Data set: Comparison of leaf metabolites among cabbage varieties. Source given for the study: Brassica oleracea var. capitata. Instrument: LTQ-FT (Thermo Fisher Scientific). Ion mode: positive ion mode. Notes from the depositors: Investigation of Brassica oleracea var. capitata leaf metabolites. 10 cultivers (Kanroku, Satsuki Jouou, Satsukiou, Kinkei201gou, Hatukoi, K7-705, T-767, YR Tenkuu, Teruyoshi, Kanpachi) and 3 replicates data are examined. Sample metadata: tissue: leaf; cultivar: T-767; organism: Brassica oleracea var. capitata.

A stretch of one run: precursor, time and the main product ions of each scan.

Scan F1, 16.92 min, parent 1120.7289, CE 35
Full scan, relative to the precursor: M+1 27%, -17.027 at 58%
555.2068 5
612.3594 11
765.7228 15
778.3340 22
796.0028 21
808.5557 24
878.2454 93
890.0660 53
989.7175 100
1007.6227 32
1093.6135 25
1103.5166 14

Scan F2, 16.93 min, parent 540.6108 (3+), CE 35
212.6388 8
271.1655 9
296.0608 12
320.7830 9
335.1855 13
336.4341 9
346.1012 8
351.3239 12
377.9943 12
379.1536 13
386.3844 8
408.5244 8
427.2172 13
434.6715 9
444.3262 9
454.2056 19
469.1462 12
480.2405 10
481.8289 18
483.9893 10
491.4584 36
496.3658 10
497.4429 41
505.0810 12
523.2296 35
718.5502 15
736.3000 100
752.6196 29

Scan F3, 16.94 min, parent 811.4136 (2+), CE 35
666.1738 15
679.7914 14
680.4664 44
722.8178 15
723.5168 5
736.7420 100
737.6342 24
788.3045 21
789.0967 6
793.1809 7
794.0551 9
1065.4668 5
1066.5016 7
1164.5314 12
1165.5433 17
1166.5327 5
1221.6736 5
1222.6362 6

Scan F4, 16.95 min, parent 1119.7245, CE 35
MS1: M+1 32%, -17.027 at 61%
621.3716 10
795.2568 78
812.4700 48
1055.5150 25
1091.9189 100
1101.6123 11

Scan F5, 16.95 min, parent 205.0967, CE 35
188.0849 100

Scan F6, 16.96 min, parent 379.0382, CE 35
310.0341 36
310.9792 100

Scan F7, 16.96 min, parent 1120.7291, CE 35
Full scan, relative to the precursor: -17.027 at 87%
411.7959 5
455.1649 17
510.4098 4
566.8424 8
755.7905 14
766.0994 32
778.0060 14
779.0233 12
789.8668 14
796.3263 4
863.7821 49
877.9673 7
890.0428 34
908.6178 14
948.8759 10
954.6294 21
990.0702 100
1002.5721 4
1007.7532 26
1087.0496 12
1090.6406 4
1093.4578 7
1103.4946 4

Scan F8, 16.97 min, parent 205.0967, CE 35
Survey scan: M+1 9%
188.0373 100

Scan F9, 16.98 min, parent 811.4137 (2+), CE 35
666.1057 11
680.1437 48
681.0524 7
722.6441 13
727.7099 5
736.6307 100
737.4500 22
788.1595 15
789.0123 4
793.6071 10
801.8522 5
1065.5060 7
1066.5205 6
1164.5653 14
1165.5249 12
1221.5654 6
1222.6202 5

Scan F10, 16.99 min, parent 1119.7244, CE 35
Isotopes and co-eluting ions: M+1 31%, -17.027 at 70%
441.0007 87
795.4606 23
815.2454 100
860.2133 72
893.1425 31
911.4861 9
973.0022 8
1030.4775 37

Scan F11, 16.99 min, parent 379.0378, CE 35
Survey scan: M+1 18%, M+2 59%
309.9818 28
310.9582 100

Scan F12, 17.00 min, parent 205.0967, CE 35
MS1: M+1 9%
188.0613 100

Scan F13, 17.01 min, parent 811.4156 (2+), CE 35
666.0804 12
666.9306 4
679.9761 21
680.5845 45
722.9791 18
727.7208 6
736.7488 100
737.4966 36
788.2757 16
788.9020 10
793.6882 12
994.4564 4
995.3950 5
1065.3860 5
1066.4521 11
1164.5564 11
1165.5493 19
1166.5643 6
1222.6550 8

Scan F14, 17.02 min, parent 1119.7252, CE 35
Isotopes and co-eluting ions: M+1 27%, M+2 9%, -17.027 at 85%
613.3690 27
910.5787 100
939.3160 67
984.8419 56
1060.7920 27

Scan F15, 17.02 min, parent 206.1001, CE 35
188.3935 10
189.1056 100

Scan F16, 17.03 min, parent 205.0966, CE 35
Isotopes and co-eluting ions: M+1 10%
188.0684 100

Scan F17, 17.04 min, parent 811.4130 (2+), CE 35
665.9567 6
666.6254 6
680.0552 49
680.9849 9
722.5878 10
727.6077 4
736.5988 100
737.5286 19
788.1157 17
788.9623 6
793.5903 8
801.7968 6
1065.5065 6
1066.4836 5
1164.5162 17
1165.5110 10
1221.5228 6
1222.5691 6

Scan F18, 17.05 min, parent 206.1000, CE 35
189.0730 100

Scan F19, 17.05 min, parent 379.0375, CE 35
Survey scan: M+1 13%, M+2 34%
310.0062 32
311.0031 100

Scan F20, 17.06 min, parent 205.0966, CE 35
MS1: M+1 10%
188.0770 100

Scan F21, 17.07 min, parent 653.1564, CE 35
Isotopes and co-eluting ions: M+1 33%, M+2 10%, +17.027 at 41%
351.2695 5
433.5242 8
479.0739 8
484.3116 10
538.3310 6
572.2617 14
573.1097 8
577.6407 5
607.2792 100
625.3660 10
635.4355 8
636.2421 9
643.4656 12

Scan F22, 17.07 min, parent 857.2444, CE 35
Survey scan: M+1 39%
368.9462 24
572.0175 7
572.8767 100
652.0997 7
652.8304 16

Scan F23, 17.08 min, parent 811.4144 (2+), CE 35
665.8110 6
666.6934 9
680.1110 63
680.9672 12
722.6559 12
723.3752 5
728.0754 8
736.3342 44
737.0374 100
787.9339 7
788.5915 12
793.3170 8
794.0517 8
801.8472 5
994.5054 5
1065.5715 9
1066.5599 5
1164.5377 17
1165.5452 15
1166.6155 5
1221.5713 6
1222.6635 6

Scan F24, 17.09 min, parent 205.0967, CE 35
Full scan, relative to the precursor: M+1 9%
188.0822 100

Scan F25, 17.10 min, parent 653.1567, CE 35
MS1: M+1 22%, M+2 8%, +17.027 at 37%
205.0730 4
368.9219 16
414.1929 5
441.5118 4
523.8737 6
572.6605 62
573.2667 4
589.1746 6
607.2451 100
634.7363 7

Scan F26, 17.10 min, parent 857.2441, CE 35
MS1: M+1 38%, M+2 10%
368.9879 22
572.0980 13
572.7974 100
652.7770 17

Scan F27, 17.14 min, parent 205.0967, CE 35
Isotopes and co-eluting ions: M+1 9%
188.1048 100

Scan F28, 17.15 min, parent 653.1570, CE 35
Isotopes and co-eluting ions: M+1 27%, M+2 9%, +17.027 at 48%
301.0985 15
368.7479 24
381.3763 9
440.2842 32
472.9588 8
474.8468 5
572.1567 5
572.8483 47
607.3394 100
621.3453 4
625.0126 8

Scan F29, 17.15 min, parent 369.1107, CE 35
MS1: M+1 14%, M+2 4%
130.1715 4
207.0811 100

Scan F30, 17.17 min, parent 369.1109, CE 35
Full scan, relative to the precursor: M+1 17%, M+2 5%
207.0603 100

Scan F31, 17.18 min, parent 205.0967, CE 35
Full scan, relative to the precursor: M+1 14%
188.0701 100

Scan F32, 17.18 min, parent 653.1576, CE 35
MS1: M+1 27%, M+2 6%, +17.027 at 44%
303.1263 35
351.2097 4
373.4045 18
413.2488 5
413.9301 6
427.2462 10
440.4702 13
452.7988 8
474.0787 34
491.0964 8
560.5650 15
573.1651 59
607.2205 100
624.9680 9
626.5858 10
636.0226 17

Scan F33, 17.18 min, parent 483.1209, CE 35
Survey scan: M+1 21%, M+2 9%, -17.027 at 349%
155.1650 8
245.0305 30
282.9597 5
320.3460 25
321.1886 30
346.2701 17
353.1812 5
368.1470 19
389.1056 12
392.9673 12
421.7448 8
425.0786 21
464.8962 100
466.0175 11

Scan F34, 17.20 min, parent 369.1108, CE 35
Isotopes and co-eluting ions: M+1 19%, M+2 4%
207.0803 100

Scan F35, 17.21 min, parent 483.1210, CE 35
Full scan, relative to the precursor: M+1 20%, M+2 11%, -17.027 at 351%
207.2062 29
236.0700 7
239.0113 6
304.0582 29
310.0742 30
383.1594 12
397.1521 19
423.0704 25
423.7932 18
447.4250 53
448.8529 35
455.0605 17
458.8841 9
463.9200 26
465.2499 100
466.1084 78

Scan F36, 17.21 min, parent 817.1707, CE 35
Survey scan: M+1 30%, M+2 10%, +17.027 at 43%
261.8792 44
391.3102 52
421.0370 28
437.9814 31
439.3038 77
448.9327 44
537.3061 25
549.7438 97
572.2087 100
653.1899 38
678.1154 17
680.6537 37
686.9795 71
729.4953 50
735.2584 50
743.2738 57
755.4261 10
758.5888 35
785.8653 84
799.2157 78
808.6266 62

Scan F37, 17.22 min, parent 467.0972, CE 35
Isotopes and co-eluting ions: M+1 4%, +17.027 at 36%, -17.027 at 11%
194.9040 10
267.3058 9
281.9288 4
303.9275 8
319.3613 9
327.0818 11
327.9084 6
368.9709 26
369.9172 100
378.2454 5
380.6581 14
387.2502 20
389.9521 12
391.1377 17
416.9974 4
421.0157 8
442.0154 23
449.0468 55
449.8282 29
458.0972 13

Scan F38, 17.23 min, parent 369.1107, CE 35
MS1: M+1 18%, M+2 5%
207.1129 100

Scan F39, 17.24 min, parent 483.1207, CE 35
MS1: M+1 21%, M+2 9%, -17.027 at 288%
320.3242 100
321.1088 31
348.3484 5
398.6830 10
402.8033 4
419.3575 5
421.4063 15
426.0087 16
441.8708 14
458.8560 7
460.8645 22
464.8112 35
465.4611 30
466.0942 4
474.7428 5

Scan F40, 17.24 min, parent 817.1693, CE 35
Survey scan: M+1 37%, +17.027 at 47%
442.2428 8
457.2984 28
465.2114 20
467.0895 13
511.2828 10
568.9357 10
636.3949 33
673.0048 8
686.3292 54
726.1329 56
728.0135 25
729.6391 25
742.3197 18
757.3252 32
795.2237 100
798.1153 20

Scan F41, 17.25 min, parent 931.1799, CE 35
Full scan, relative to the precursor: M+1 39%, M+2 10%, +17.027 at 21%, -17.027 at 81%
324.0535 74
439.4345 29
481.3710 100
607.7789 81
704.1522 21
725.4937 50
741.6037 55
780.9983 81
782.0176 29

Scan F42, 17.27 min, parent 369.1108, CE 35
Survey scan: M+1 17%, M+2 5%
207.0757 100

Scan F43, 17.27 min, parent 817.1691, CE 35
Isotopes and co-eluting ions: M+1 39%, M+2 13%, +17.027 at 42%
308.0689 24
382.3211 26
421.2817 19
427.4604 48
438.9882 11
502.2549 28
609.2824 26
671.0466 24
673.1031 61
687.1119 27
714.5729 79
729.4770 100
743.2476 99
758.3763 33
788.5562 93
799.7043 53
804.3771 18

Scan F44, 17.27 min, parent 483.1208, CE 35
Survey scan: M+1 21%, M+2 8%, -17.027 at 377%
155.1978 14
213.1328 18
271.3189 15
283.1812 31
285.7705 16
320.7451 100
321.3584 72
398.1828 9
399.1165 52
421.0569 27
423.9920 29
437.3136 29
442.3506 15
451.3295 6
465.0521 33
473.3025 4

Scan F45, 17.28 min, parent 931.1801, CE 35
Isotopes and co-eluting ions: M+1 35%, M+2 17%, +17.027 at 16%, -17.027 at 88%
516.6072 40
707.0732 100
851.0296 38
882.5274 96
912.2459 25

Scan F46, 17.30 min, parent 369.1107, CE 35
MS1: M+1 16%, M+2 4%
130.1156 4
207.0588 100

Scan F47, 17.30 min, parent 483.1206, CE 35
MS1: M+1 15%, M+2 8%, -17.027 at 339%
303.9094 7
321.3970 60
358.8931 14
387.9884 6
424.1815 8
439.0737 4
441.6808 13
465.1757 100
466.3987 7

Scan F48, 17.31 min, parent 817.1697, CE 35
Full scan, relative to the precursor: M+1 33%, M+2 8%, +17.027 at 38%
303.1340 6
308.2603 11
378.9959 9
442.0366 4
456.1122 7
461.2889 14
492.2554 15
516.3347 8
526.1252 12
534.0555 5
551.9713 6
583.3580 29
592.4966 8
647.4156 12
672.5494 31
685.7373 64
686.9041 34
694.7971 6
704.0874 100
729.5339 33
743.4051 99
754.3911 23
794.2111 19
795.2486 14
798.5839 17
799.8961 37

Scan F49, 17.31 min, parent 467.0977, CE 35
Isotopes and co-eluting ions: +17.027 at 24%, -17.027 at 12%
207.1350 19
208.0652 14
294.3570 4
301.2747 10
302.3484 11
304.0168 11
305.2181 5
312.2108 18
334.3369 5
338.3649 4
345.0443 10
345.9250 20
348.2387 9
358.3920 6
365.0764 5
369.7821 100
394.1388 4
406.9329 4
418.3110 4
431.0601 5
438.0678 4
448.8043 16
449.7209 8
452.3528 15

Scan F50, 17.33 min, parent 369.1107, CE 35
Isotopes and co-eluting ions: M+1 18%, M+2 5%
207.1742 100

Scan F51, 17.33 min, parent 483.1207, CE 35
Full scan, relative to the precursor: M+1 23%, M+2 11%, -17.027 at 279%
214.0910 5
230.1993 5
260.1680 6
263.1793 6
320.0144 10
321.2886 25
323.7303 19
345.1257 5
360.1231 6
362.1032 10
391.2384 5
395.3091 4
457.5547 9
464.9951 100
465.6520 61
466.4439 22
468.5167 7
